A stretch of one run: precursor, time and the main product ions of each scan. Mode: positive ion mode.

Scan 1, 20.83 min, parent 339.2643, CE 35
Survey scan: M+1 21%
| MZ | Rel. Int. |
| --- | --- |
| 276.1958 | 100 |
| 312.9088 | 81 |
| 161.0964 | 52 |
| 234.1853 | 50 |
| 294.9118 | 41 |
| 220.1334 | 30 |
| 286.9073 | 25 |
| 304.9173 | 21 |
| 69.0707 | 13 |
| 203.1076 | 13 |
| 322.3190 | 13 |
| 312.8865 | 12 |
| 57.0708 | 12 |
| 330.8962 | 12 |
| 83.0863 | 11 |
| 282.9352 | 10 |
| 149.8881 | 9 |
| 304.3080 | 9 |

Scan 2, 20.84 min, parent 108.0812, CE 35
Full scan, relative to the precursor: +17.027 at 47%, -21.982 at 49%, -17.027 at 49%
| MZ | Rel. Int. |
| --- | --- |
| 108.0812 | 100 |
| 81.8992 | 2 |

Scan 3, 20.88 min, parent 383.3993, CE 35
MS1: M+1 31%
| MZ | Rel. Int. |
| --- | --- |
| 219.8213 | 100 |
| 290.9291 | 75 |
| 282.9334 | 34 |
| 69.0243 | 31 |
| 71.9511 | 30 |
| 166.8741 | 30 |
| 67.0558 | 29 |
| 69.0910 | 27 |
| 56.8919 | 27 |

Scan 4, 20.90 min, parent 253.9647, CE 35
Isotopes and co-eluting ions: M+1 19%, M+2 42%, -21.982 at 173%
| MZ | Rel. Int. |
| --- | --- |
| 212.9384 | 100 |
| 230.9498 | 98 |
| 248.9539 | 36 |
| 217.9521 | 17 |
| 217.9651 | 10 |
| 253.9646 | 8 |
| 128.9541 | 6 |
| 202.1624 | 4 |
| 176.0035 | 4 |
| 202.7923 | 4 |

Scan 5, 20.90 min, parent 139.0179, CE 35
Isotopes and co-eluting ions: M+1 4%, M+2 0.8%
| MZ | Rel. Int. |
| --- | --- |
| 56.9656 | 100 |
| 116.0023 | 26 |
| 134.0126 | 23 |
| 97.9918 | 14 |
| 98.0970 | 9 |
| 72.1048 | 8 |

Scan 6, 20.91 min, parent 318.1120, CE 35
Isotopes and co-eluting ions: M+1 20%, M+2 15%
| MZ | Rel. Int. |
| --- | --- |
| 313.1066 | 100 |
| 290.0907 | 71 |
| 295.0959 | 51 |
| 294.9362 | 49 |
| 248.0438 | 33 |
| 268.9465 | 22 |
| 254.0334 | 20 |
| 272.0805 | 17 |
| 270.0648 | 17 |
| 288.0760 | 14 |
| 224.9445 | 11 |
| 292.9235 | 10 |
| 272.0441 | 9 |
| 219.0172 | 9 |
| 268.0491 | 8 |
| 230.0335 | 8 |
| 227.0511 | 8 |
| 318.1130 | 7 |

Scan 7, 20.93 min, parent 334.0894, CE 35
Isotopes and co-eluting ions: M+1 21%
| MZ | Rel. Int. |
| --- | --- |
| 288.0576 | 100 |
| 306.0682 | 98 |
| 310.9144 | 78 |
| 214.1593 | 64 |
| 292.9037 | 12 |
| 286.0426 | 11 |
| 214.1717 | 10 |
| 288.9329 | 8 |
| 311.0743 | 8 |
| 270.0478 | 8 |
| 284.9236 | 7 |
| 304.0527 | 6 |
| 246.0110 | 6 |
| 329.0843 | 6 |
| 74.9551 | 6 |
| 128.9546 | 5 |
| 305.8234 | 5 |
| 126.8848 | 5 |

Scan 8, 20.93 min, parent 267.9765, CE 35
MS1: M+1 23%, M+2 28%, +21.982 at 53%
| MZ | Rel. Int. |
| --- | --- |
| 128.9538 | 100 |
| 118.0136 | 53 |
| 80.9785 | 42 |
| 56.0292 | 39 |
| 266.1752 | 38 |
| 53.0249 | 37 |

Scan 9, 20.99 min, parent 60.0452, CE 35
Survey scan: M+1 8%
| MZ | Rel. Int. |
| --- | --- |
| 60.0452 | 100 |
| 60.0816 | 1 |

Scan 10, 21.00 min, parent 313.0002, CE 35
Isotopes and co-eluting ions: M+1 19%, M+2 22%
| MZ | Rel. Int. |
| --- | --- |
| 91.0548 | 100 |
| 217.0213 | 66 |
| 304.9173 | 54 |
| 286.9069 | 52 |
| 149.0236 | 25 |
| 128.9541 | 18 |
| 286.9234 | 17 |
| 176.0257 | 14 |
| 222.9108 | 12 |
| 193.1336 | 11 |
| 271.9302 | 11 |
| 75.0406 | 10 |
| 72.0490 | 10 |
| 229.8090 | 9 |
| 87.0397 | 9 |
| 185.0001 | 9 |
| 271.8429 | 9 |
| 260.9465 | 9 |

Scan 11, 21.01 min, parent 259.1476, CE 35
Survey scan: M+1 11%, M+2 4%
| MZ | Rel. Int. |
| --- | --- |
| 212.9889 | 100 |
| 236.0051 | 69 |
| 230.9641 | 55 |
| 212.9765 | 45 |
| 248.9442 | 39 |
| 230.9324 | 34 |
| 217.1588 | 34 |
| 212.9528 | 29 |
| 230.9439 | 28 |
| 254.9577 | 28 |
| 235.9924 | 26 |
| 250.9487 | 25 |
| 209.9677 | 24 |
| 235.9722 | 22 |
| 235.9147 | 17 |
| 240.2616 | 16 |
| 254.0157 | 14 |
| 69.9585 | 13 |

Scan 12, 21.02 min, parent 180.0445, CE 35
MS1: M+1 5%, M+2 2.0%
| MZ | Rel. Int. |
| --- | --- |
| 134.0126 | 100 |
| 174.9849 | 70 |
| 156.9870 | 56 |
| 116.0022 | 40 |
| 56.9656 | 27 |
| 152.0232 | 26 |
| 174.9982 | 18 |
| 97.9919 | 16 |
| 157.0288 | 10 |
| 153.0091 | 4 |
| 134.9987 | 4 |

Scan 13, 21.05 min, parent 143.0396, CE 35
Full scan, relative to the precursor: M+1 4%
| MZ | Rel. Int. |
| --- | --- |
| 120.0239 | 100 |
| 97.0082 | 20 |
| 138.0344 | 12 |
| 143.0399 | 4 |

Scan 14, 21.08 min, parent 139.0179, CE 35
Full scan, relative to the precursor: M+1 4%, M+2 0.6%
| MZ | Rel. Int. |
| --- | --- |
| 56.9656 | 100 |
| 116.0022 | 23 |
| 134.0129 | 19 |
| 97.9921 | 14 |
| 105.0308 | 12 |
| 78.8864 | 11 |
| 78.9326 | 11 |
| 96.8576 | 10 |

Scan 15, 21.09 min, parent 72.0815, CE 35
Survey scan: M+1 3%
| MZ | Rel. Int. |
| --- | --- |
| 72.0815 | 100 |
| 55.0551 | 19 |
| 57.0581 | 7 |

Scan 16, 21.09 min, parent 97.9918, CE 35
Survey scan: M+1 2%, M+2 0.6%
| MZ | Rel. Int. |
| --- | --- |
| 56.9656 | 100 |

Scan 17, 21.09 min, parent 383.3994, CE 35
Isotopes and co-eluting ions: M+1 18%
| MZ | Rel. Int. |
| --- | --- |
| 217.2033 | 100 |
| 290.9288 | 40 |
| 189.9363 | 16 |
| 75.0110 | 15 |
| 287.9664 | 14 |
| 69.0297 | 14 |
| 240.1170 | 14 |
| 69.0541 | 13 |
| 217.1217 | 13 |
| 88.9348 | 13 |
| 58.9656 | 12 |

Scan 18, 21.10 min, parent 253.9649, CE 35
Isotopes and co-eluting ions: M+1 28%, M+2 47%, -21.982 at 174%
| MZ | Rel. Int. |
| --- | --- |
| 230.9496 | 100 |
| 212.9386 | 95 |
| 248.9538 | 29 |
| 253.9659 | 11 |
| 128.9538 | 6 |
| 66.0741 | 4 |
| 58.9414 | 4 |

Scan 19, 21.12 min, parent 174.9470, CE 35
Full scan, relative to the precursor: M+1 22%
| MZ | Rel. Int. |
| --- | --- |
| 174.9472 | 100 |
| 151.9774 | 8 |
| 70.0659 | 7 |
| 116.0708 | 5 |
| 133.9669 | 4 |
| 133.1010 | 4 |
| 60.0564 | 4 |
| 168.0176 | 4 |
| 54.0248 | 3 |
| 71.9065 | 3 |
| 50.0164 | 3 |

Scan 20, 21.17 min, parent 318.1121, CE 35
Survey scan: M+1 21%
| MZ | Rel. Int. |
| --- | --- |
| 313.1069 | 100 |
| 290.0909 | 71 |
| 295.0963 | 54 |
| 294.9372 | 52 |
| 248.0441 | 45 |
| 254.0335 | 26 |
| 270.0648 | 21 |
| 292.9239 | 19 |
| 288.0754 | 18 |
| 268.9461 | 16 |
| 272.0442 | 12 |
| 230.0332 | 10 |
| 224.9444 | 9 |
| 272.0804 | 8 |
| 219.0174 | 7 |
| 227.0403 | 7 |
| 206.9341 | 7 |
| 318.1124 | 7 |

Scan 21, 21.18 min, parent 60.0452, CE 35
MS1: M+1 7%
| MZ | Rel. Int. |
| --- | --- |
| 60.0452 | 100 |
| 60.0816 | 2 |

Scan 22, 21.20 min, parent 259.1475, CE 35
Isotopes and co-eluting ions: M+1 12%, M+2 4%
| MZ | Rel. Int. |
| --- | --- |
| 212.9890 | 100 |
| 236.0053 | 75 |
| 230.9638 | 54 |
| 212.9772 | 42 |
| 235.9930 | 35 |
| 248.9450 | 35 |
| 230.9332 | 34 |
| 250.9491 | 33 |
| 235.9711 | 29 |
| 254.9580 | 28 |
| 217.1588 | 24 |
| 230.9994 | 23 |
| 140.8607 | 20 |
| 194.9782 | 19 |
| 74.0287 | 19 |
| 63.9762 | 18 |
| 64.0376 | 17 |
| 118.0970 | 16 |

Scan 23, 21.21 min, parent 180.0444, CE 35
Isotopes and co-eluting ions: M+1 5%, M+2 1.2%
| MZ | Rel. Int. |
| --- | --- |
| 134.0127 | 100 |
| 174.9849 | 47 |
| 116.0023 | 43 |
| 156.9871 | 42 |
| 56.9657 | 26 |
| 152.0233 | 25 |
| 157.0286 | 16 |
| 97.9919 | 14 |
| 174.9986 | 12 |
| 139.0182 | 5 |

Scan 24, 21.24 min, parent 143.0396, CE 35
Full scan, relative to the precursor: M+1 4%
| MZ | Rel. Int. |
| --- | --- |
| 120.0239 | 100 |
| 97.0081 | 17 |
| 138.0342 | 11 |
| 143.0396 | 6 |
| 100.1124 | 4 |

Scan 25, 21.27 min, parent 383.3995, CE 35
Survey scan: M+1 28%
| MZ | Rel. Int. |
| --- | --- |
| 215.1086 | 100 |
| 290.9293 | 22 |
| 129.8691 | 10 |
| 360.9152 | 10 |
| 151.1682 | 9 |
| 67.0658 | 9 |
| 68.8928 | 8 |
| 53.9253 | 8 |
| 68.9309 | 8 |
| 52.0351 | 8 |
| 193.0517 | 8 |
| 128.9540 | 7 |
| 58.8969 | 7 |
| 68.0542 | 7 |

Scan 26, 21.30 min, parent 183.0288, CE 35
| MZ | Rel. Int. |
| --- | --- |
| 155.0070 | 100 |
| 136.9966 | 65 |
| 178.0230 | 46 |
| 160.0124 | 24 |
| 156.9870 | 9 |
| 177.9345 | 9 |
| 135.9917 | 6 |
| 110.0717 | 6 |
| 159.9242 | 6 |
| 136.0000 | 5 |
| 154.0103 | 4 |
| 98.9847 | 4 |

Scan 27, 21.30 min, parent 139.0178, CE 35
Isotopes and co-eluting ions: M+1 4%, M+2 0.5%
| MZ | Rel. Int. |
| --- | --- |
| 56.9656 | 100 |
| 116.0022 | 33 |
| 97.9918 | 16 |
| 134.0125 | 14 |
| 98.0973 | 9 |
| 97.9326 | 9 |
| 69.0515 | 9 |
| 71.9104 | 8 |
| 51.0039 | 8 |
| 56.8917 | 7 |

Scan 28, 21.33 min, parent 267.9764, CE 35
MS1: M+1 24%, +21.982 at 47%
| MZ | Rel. Int. |
| --- | --- |
| 128.9538 | 100 |
| 136.0619 | 86 |
| 224.8671 | 78 |
| 224.8564 | 76 |
| 185.1540 | 58 |
| 162.0765 | 57 |
| 96.9760 | 51 |
| 107.9888 | 48 |

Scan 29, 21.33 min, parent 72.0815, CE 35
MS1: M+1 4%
| MZ | Rel. Int. |
| --- | --- |
| 72.0815 | 100 |
| 55.0550 | 21 |
| 57.0581 | 6 |

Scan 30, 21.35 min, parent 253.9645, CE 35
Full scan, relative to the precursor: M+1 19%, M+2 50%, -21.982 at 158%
| MZ | Rel. Int. |
| --- | --- |
| 212.9386 | 100 |
| 230.9495 | 98 |
| 248.9539 | 27 |
| 253.9649 | 17 |
| 128.9541 | 6 |
| 156.1850 | 5 |
| 185.1545 | 5 |
| 62.9070 | 5 |
| 89.0651 | 4 |
| 68.9900 | 4 |
| 62.9551 | 4 |
| 87.9502 | 4 |
| 64.0406 | 4 |

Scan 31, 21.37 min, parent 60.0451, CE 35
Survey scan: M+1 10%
| MZ | Rel. Int. |
| --- | --- |
| 60.0452 | 100 |
| 60.0816 | 1 |

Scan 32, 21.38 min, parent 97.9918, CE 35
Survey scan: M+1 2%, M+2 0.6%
| MZ | Rel. Int. |
| --- | --- |
| 56.9656 | 100 |

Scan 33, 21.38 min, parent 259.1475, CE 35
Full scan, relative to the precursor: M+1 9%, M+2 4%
| MZ | Rel. Int. |
| --- | --- |
| 212.9890 | 100 |
| 236.0051 | 54 |
| 230.9641 | 44 |
| 230.9335 | 33 |
| 212.9768 | 31 |
| 212.9531 | 29 |
| 230.9998 | 25 |
| 235.9928 | 24 |
| 248.9445 | 20 |
| 250.9478 | 18 |
| 191.0622 | 17 |
| 82.0527 | 16 |
| 217.1590 | 16 |
| 236.9477 | 16 |
| 145.9830 | 15 |
| 235.9513 | 15 |
| 203.8480 | 13 |
| 189.1641 | 13 |

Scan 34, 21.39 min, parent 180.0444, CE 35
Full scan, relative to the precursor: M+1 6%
| MZ | Rel. Int. |
| --- | --- |
| 134.0126 | 100 |
| 174.9849 | 57 |
| 156.9870 | 56 |
| 116.0022 | 38 |
| 152.0231 | 29 |
| 56.9656 | 29 |
| 174.9984 | 14 |
| 97.9918 | 13 |
| 157.0286 | 10 |

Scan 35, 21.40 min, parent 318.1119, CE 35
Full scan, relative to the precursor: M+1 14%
| MZ | Rel. Int. |
| --- | --- |
| 313.1066 | 100 |
| 295.0962 | 74 |
| 290.0905 | 66 |
| 294.9364 | 48 |
| 248.0439 | 34 |
| 254.0326 | 21 |
| 268.9462 | 20 |
| 292.9231 | 18 |
| 288.0751 | 16 |
| 318.1126 | 16 |
| 270.0641 | 16 |
| 272.0800 | 12 |
| 272.0439 | 12 |
| 230.0335 | 12 |
| 268.0491 | 11 |
| 219.0171 | 9 |
| 224.9444 | 8 |
| 172.0286 | 6 |

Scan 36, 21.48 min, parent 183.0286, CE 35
| MZ | Rel. Int. |
| --- | --- |
| 155.0070 | 100 |
| 136.9966 | 72 |
| 178.0231 | 50 |
| 160.0126 | 30 |
| 177.9349 | 17 |
| 156.9869 | 12 |
| 135.9920 | 9 |
| 159.9242 | 8 |
| 110.0719 | 6 |
| 95.0862 | 5 |
| 166.1340 | 5 |
| 174.9978 | 4 |
| 153.0099 | 4 |

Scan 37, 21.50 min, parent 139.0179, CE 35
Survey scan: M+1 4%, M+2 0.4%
| MZ | Rel. Int. |
| --- | --- |
| 56.9656 | 100 |
| 116.0022 | 21 |
| 134.0126 | 20 |
| 97.9918 | 16 |
| 87.9176 | 11 |
| 128.1271 | 10 |

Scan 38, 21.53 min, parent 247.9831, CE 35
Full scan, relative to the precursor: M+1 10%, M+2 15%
| MZ | Rel. Int. |
| --- | --- |
| 178.0143 | 100 |
| 154.9982 | 86 |
| 224.9445 | 51 |
| 173.0088 | 35 |
| 206.9343 | 33 |
| 218.0752 | 12 |
| 198.9708 | 11 |
| 203.9936 | 9 |
| 198.9877 | 9 |
| 136.9876 | 8 |
| 218.0882 | 8 |
| 160.0038 | 7 |
| 196.0255 | 7 |
| 222.0041 | 6 |
| 180.9771 | 4 |
| 226.0801 | 4 |
| 141.0004 | 4 |
| 242.9555 | 4 |

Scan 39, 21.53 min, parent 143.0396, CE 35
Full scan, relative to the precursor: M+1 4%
| MZ | Rel. Int. |
| --- | --- |
| 120.0239 | 100 |
| 97.0081 | 18 |
| 138.0344 | 15 |
| 143.0396 | 5 |

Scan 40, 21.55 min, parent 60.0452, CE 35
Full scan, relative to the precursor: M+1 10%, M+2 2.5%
| MZ | Rel. Int. |
| --- | --- |
| 60.0452 | 100 |
| 60.0816 | 1 |

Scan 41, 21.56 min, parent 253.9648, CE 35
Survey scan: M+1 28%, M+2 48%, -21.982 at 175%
| MZ | Rel. Int. |
| --- | --- |
| 212.9386 | 100 |
| 230.9497 | 97 |
| 248.9536 | 33 |
| 253.9651 | 12 |
| 128.9538 | 6 |
| 95.0859 | 5 |
| 78.0692 | 4 |
| 79.1082 | 4 |

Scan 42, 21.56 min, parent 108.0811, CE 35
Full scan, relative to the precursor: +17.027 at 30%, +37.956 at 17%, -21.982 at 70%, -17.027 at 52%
| MZ | Rel. Int. |
| --- | --- |
| 108.0812 | 100 |
| 104.8736 | 2 |
| 68.9627 | 2 |
| 97.1078 | 2 |

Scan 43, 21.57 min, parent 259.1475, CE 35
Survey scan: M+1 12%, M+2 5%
| MZ | Rel. Int. |
| --- | --- |
| 212.9891 | 100 |
| 230.9641 | 70 |
| 212.9768 | 61 |
| 236.0050 | 50 |
| 250.9491 | 49 |
| 235.9927 | 37 |
| 217.1594 | 34 |
| 212.9529 | 32 |
| 209.9678 | 29 |
| 230.9326 | 24 |
| 254.9583 | 24 |
| 160.0530 | 22 |
| 234.9729 | 21 |
| 253.9694 | 21 |
| 194.9782 | 20 |
| 217.9946 | 20 |
| 248.9442 | 20 |
| 102.8681 | 18 |

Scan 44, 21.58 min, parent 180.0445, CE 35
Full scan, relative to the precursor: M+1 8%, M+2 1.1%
| MZ | Rel. Int. |
| --- | --- |
| 134.0126 | 100 |
| 174.9850 | 55 |
| 156.9870 | 48 |
| 116.0022 | 45 |
| 152.0231 | 27 |
| 56.9656 | 25 |
| 174.9984 | 16 |
| 97.9919 | 14 |
| 157.0286 | 11 |
| 153.0100 | 5 |
| 139.0185 | 4 |

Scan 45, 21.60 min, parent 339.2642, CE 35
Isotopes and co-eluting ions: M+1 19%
| MZ | Rel. Int. |
| --- | --- |
| 276.1960 | 100 |
| 312.9091 | 58 |
| 161.0961 | 35 |
| 294.9115 | 33 |
| 234.1851 | 27 |
| 220.1332 | 22 |
| 304.9177 | 20 |
| 57.0707 | 13 |
| 203.1070 | 13 |
| 286.9062 | 10 |
| 322.3198 | 9 |
| 313.9090 | 8 |
| 217.1591 | 7 |
| 330.8957 | 7 |
| 282.9331 | 6 |
| 259.1701 | 6 |
| 69.0707 | 6 |
| 228.9159 | 5 |

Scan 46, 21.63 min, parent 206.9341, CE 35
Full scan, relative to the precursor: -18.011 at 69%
| MZ | Rel. Int. |
| --- | --- |
| 206.9343 | 100 |
| 180.9644 | 64 |
| 198.9713 | 49 |
| 128.9538 | 33 |
| 66.0112 | 14 |
| 61.0174 | 14 |
| 74.0542 | 13 |
| 65.9987 | 13 |
| 153.0485 | 13 |
| 153.8402 | 13 |
| 75.9433 | 12 |
| 166.1252 | 11 |
| 166.0642 | 11 |

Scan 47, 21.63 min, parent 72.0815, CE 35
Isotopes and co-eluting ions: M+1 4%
| MZ | Rel. Int. |
| --- | --- |
| 72.0815 | 100 |
| 55.0551 | 21 |
| 57.0581 | 6 |

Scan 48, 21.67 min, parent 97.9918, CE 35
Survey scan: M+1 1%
| MZ | Rel. Int. |
| --- | --- |
| 56.9656 | 100 |

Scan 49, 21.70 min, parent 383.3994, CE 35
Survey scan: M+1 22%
| MZ | Rel. Int. |
| --- | --- |
| 216.8909 | 100 |
| 216.9035 | 48 |
| 290.9284 | 33 |
| 364.4234 | 24 |
| 179.0206 | 20 |

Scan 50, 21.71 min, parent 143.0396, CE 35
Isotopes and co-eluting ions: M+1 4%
| MZ | Rel. Int. |
| --- | --- |
| 120.0239 | 100 |
| 97.0083 | 12 |
| 138.0344 | 11 |
| 143.0400 | 5 |

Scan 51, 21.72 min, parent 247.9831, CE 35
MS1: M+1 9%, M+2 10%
| MZ | Rel. Int. |
| --- | --- |
| 178.0141 | 100 |
| 154.9982 | 84 |
| 224.9445 | 61 |
| 206.9339 | 36 |
| 173.0087 | 30 |
| 218.0741 | 16 |
| 198.9712 | 10 |
| 160.0035 | 9 |
| 196.0247 | 8 |
| 203.9934 | 8 |
| 198.9880 | 7 |
| 136.9875 | 7 |
| 218.0872 | 6 |
| 242.9547 | 6 |
| 180.9772 | 5 |
| 128.9535 | 5 |
| 222.0037 | 5 |
| 141.0003 | 5 |

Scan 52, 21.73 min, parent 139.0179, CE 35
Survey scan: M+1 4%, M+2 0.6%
| MZ | Rel. Int. |
| --- | --- |
| 56.9656 | 100 |
| 116.0023 | 20 |
| 134.0127 | 19 |
| 97.9919 | 13 |
| 53.0209 | 8 |

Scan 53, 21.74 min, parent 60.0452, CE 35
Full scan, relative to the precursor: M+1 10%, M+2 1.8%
| MZ | Rel. Int. |
| --- | --- |
| 60.0452 | 100 |
| 60.0816 | 1 |

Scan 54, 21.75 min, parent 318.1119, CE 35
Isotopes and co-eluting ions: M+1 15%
| MZ | Rel. Int. |
| --- | --- |
| 313.1066 | 100 |
| 295.0957 | 79 |
| 290.0908 | 76 |
| 294.9366 | 61 |
| 248.0439 | 44 |
| 292.9239 | 22 |
| 254.0336 | 20 |
| 272.0804 | 19 |
| 268.9458 | 19 |
| 270.0644 | 18 |
| 288.0751 | 17 |
| 206.9339 | 12 |
| 272.0429 | 12 |
| 294.9201 | 10 |
| 219.0177 | 10 |
| 318.1118 | 10 |
| 268.0500 | 9 |
| 224.9444 | 8 |

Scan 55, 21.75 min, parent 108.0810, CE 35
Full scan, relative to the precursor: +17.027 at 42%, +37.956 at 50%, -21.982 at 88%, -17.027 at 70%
| MZ | Rel. Int. |
| --- | --- |
| 108.0812 | 100 |
| 74.0042 | 2 |

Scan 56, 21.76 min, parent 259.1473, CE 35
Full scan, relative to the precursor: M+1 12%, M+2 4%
| MZ | Rel. Int. |
| --- | --- |
| 212.9891 | 100 |
| 230.9640 | 67 |
| 236.0052 | 60 |
| 212.9767 | 46 |
| 235.9923 | 41 |
| 250.9484 | 40 |
| 230.9327 | 38 |
| 235.9720 | 36 |
| 217.1590 | 28 |
| 230.9996 | 23 |
| 160.0616 | 22 |
| 65.9546 | 18 |
| 248.9438 | 18 |
| 129.0643 | 18 |
| 53.0269 | 17 |
| 145.8971 | 17 |
| 77.0863 | 16 |
| 144.8618 | 15 |

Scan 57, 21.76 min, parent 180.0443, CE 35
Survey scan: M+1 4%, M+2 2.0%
| MZ | Rel. Int. |
| --- | --- |
| 134.0126 | 100 |
| 174.9848 | 58 |
| 156.9870 | 51 |
| 116.0023 | 42 |
| 152.0232 | 32 |
| 56.9656 | 30 |
| 97.9919 | 17 |
| 174.9982 | 17 |
| 157.0285 | 11 |

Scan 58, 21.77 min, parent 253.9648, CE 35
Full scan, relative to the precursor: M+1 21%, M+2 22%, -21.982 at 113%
| MZ | Rel. Int. |
| --- | --- |
| 230.9494 | 100 |
| 212.9385 | 90 |
| 248.9534 | 28 |
| 219.8160 | 15 |
| 253.9651 | 9 |
| 128.9536 | 6 |

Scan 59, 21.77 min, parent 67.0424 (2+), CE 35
| MZ | Rel. Int. |
| --- | --- |
| 69.0070 | 100 |
| 63.5613 | 87 |
| 63.4030 | 86 |
| 123.6082 | 84 |
| 87.2421 | 81 |
| 61.3778 | 80 |
| 107.7157 | 76 |
| 71.5385 | 75 |
| 55.4640 | 72 |
| 112.4562 | 71 |
| 68.8160 | 69 |
| 69.0802 | 68 |
| 68.9101 | 66 |

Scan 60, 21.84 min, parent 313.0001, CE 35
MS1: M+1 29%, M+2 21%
| MZ | Rel. Int. |
| --- | --- |
| 91.0549 | 100 |
| 286.9068 | 68 |
| 304.9167 | 58 |
| 149.0236 | 38 |
| 289.9401 | 23 |
| 176.0258 | 17 |
| 227.0514 | 16 |
| 68.9991 | 15 |
| 128.9536 | 15 |
| 295.8497 | 14 |
| 162.9716 | 13 |
| 56.0504 | 12 |
| 282.1103 | 12 |
| 180.1374 | 11 |
| 140.9088 | 11 |
| 83.0111 | 11 |

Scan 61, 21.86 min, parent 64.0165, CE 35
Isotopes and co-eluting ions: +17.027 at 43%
| MZ | Rel. Int. |
| --- | --- |
| 58.7710 | 100 |
| 51.1966 | 96 |
| 57.4686 | 85 |

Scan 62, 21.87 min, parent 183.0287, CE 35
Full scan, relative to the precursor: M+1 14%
| MZ | Rel. Int. |
| --- | --- |
| 155.0069 | 100 |
| 136.9965 | 84 |
| 178.0229 | 51 |
| 160.0124 | 30 |
| 156.9869 | 16 |
| 135.9917 | 9 |
| 177.9346 | 8 |
| 174.9978 | 8 |
| 110.0716 | 8 |
| 159.9241 | 7 |
| 117.9816 | 5 |
| 56.9656 | 5 |
| 154.0102 | 4 |
| 135.9999 | 4 |
| 118.9860 | 4 |

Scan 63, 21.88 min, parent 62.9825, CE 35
| MZ | Rel. Int. |
| --- | --- |
| 62.9825 | 100 |
| 57.8488 | 10 |

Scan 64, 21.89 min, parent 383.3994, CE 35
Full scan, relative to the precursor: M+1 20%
| MZ | Rel. Int. |
| --- | --- |
| 290.9283 | 100 |
| 272.9185 | 70 |
| 227.0365 | 47 |
| 290.0328 | 44 |
| 53.0137 | 43 |
| 110.8534 | 42 |
| 65.8831 | 41 |
| 353.1029 | 39 |
| 68.9534 | 39 |
| 68.9983 | 38 |

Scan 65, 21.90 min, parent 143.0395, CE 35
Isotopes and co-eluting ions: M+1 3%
| MZ | Rel. Int. |
| --- | --- |
| 120.0239 | 100 |
| 97.0081 | 19 |
| 138.0344 | 13 |
| 143.0398 | 4 |

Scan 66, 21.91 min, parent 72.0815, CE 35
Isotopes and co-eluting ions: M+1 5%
| MZ | Rel. Int. |
| --- | --- |
| 72.0815 | 100 |
| 55.0551 | 19 |
| 57.0581 | 7 |

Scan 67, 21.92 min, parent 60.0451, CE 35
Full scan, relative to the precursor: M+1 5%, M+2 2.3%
| MZ | Rel. Int. |
| --- | --- |
| 60.0453 | 100 |
| 60.0816 | 1 |

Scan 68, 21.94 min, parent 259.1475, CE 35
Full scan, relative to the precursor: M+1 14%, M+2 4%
| MZ | Rel. Int. |
| --- | --- |
| 212.9889 | 100 |
| 236.0040 | 65 |
| 212.9767 | 51 |
| 230.9641 | 43 |
| 235.9927 | 26 |
| 217.1593 | 26 |
| 235.9710 | 26 |
| 230.9332 | 24 |
| 254.9575 | 23 |
| 250.9477 | 23 |
| 209.9677 | 23 |
| 212.9533 | 20 |
| 217.9941 | 19 |
| 212.9229 | 18 |
| 230.9997 | 17 |
| 158.0362 | 15 |
| 236.9470 | 15 |
| 244.0303 | 15 |

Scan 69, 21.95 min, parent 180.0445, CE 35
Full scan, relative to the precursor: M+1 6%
| MZ | Rel. Int. |
| --- | --- |
| 134.0127 | 100 |
| 174.9850 | 71 |
| 156.9871 | 49 |
| 116.0023 | 39 |
| 56.9656 | 29 |
| 152.0232 | 26 |
| 97.9919 | 15 |
| 174.9986 | 13 |
| 157.0287 | 11 |
| 134.9993 | 5 |
| 153.0098 | 4 |

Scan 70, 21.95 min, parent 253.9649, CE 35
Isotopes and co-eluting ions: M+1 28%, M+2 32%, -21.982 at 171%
| MZ | Rel. Int. |
| --- | --- |
| 212.9385 | 100 |
| 230.9500 | 99 |
| 248.9538 | 34 |
| 217.9596 | 31 |
| 253.9654 | 9 |
| 235.7774 | 6 |
| 81.9969 | 5 |
| 69.0127 | 5 |
| 77.9877 | 4 |

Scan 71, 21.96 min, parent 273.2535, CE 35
| MZ | Rel. Int. |
| --- | --- |
| 226.9332 | 100 |
| 244.9439 | 99 |
| 268.9460 | 95 |
| 206.9339 | 55 |
| 250.9478 | 54 |
| 224.9444 | 53 |
| 55.0575 | 36 |
| 208.9675 | 36 |
| 60.9520 | 30 |
| 55.0150 | 29 |
| 71.0734 | 27 |

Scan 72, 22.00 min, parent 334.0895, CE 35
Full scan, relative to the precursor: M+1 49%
| MZ | Rel. Int. |
| --- | --- |
| 288.0576 | 100 |
| 306.0680 | 84 |
| 310.9137 | 76 |
| 292.9046 | 15 |
| 329.0836 | 11 |
| 286.0417 | 11 |
| 284.9228 | 11 |
| 128.9538 | 8 |
| 222.9115 | 7 |
| 304.0518 | 7 |
| 270.0475 | 7 |
| 324.0767 | 6 |
| 328.9259 | 5 |
| 270.9224 | 5 |
| 227.0585 | 5 |

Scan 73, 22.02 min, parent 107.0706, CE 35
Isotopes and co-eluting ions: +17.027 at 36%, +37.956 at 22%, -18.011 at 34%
| MZ | Rel. Int. |
| --- | --- |
| 91.0549 | 100 |
| 79.0549 | 75 |
| 78.0961 | 60 |
| 92.9140 | 52 |

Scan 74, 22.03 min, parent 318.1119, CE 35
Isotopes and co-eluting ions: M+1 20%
| MZ | Rel. Int. |
| --- | --- |
| 313.1068 | 100 |
| 295.0963 | 72 |
| 294.9373 | 69 |
| 290.0908 | 69 |
| 248.0442 | 49 |
| 272.0441 | 19 |
| 270.0645 | 19 |
| 288.0752 | 18 |
| 268.9465 | 16 |
| 292.9235 | 15 |
| 254.0333 | 15 |
| 272.0813 | 14 |
| 219.0178 | 13 |
| 230.0333 | 13 |
| 318.1118 | 12 |
| 224.9447 | 11 |
| 206.9336 | 8 |
| 128.0925 | 7 |

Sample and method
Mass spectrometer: Q Exactive
Run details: dose: 90 nM; method: HILIC positive mode DDA; treatment: 13C7,15N-labelled homarine; time: 6 hours; latitude and longitude as deposited: 48.15 N, 123.01 W; setting: Puget Sound seawater, 8 m depth, summer; material: marine particulate matter on filter
Project: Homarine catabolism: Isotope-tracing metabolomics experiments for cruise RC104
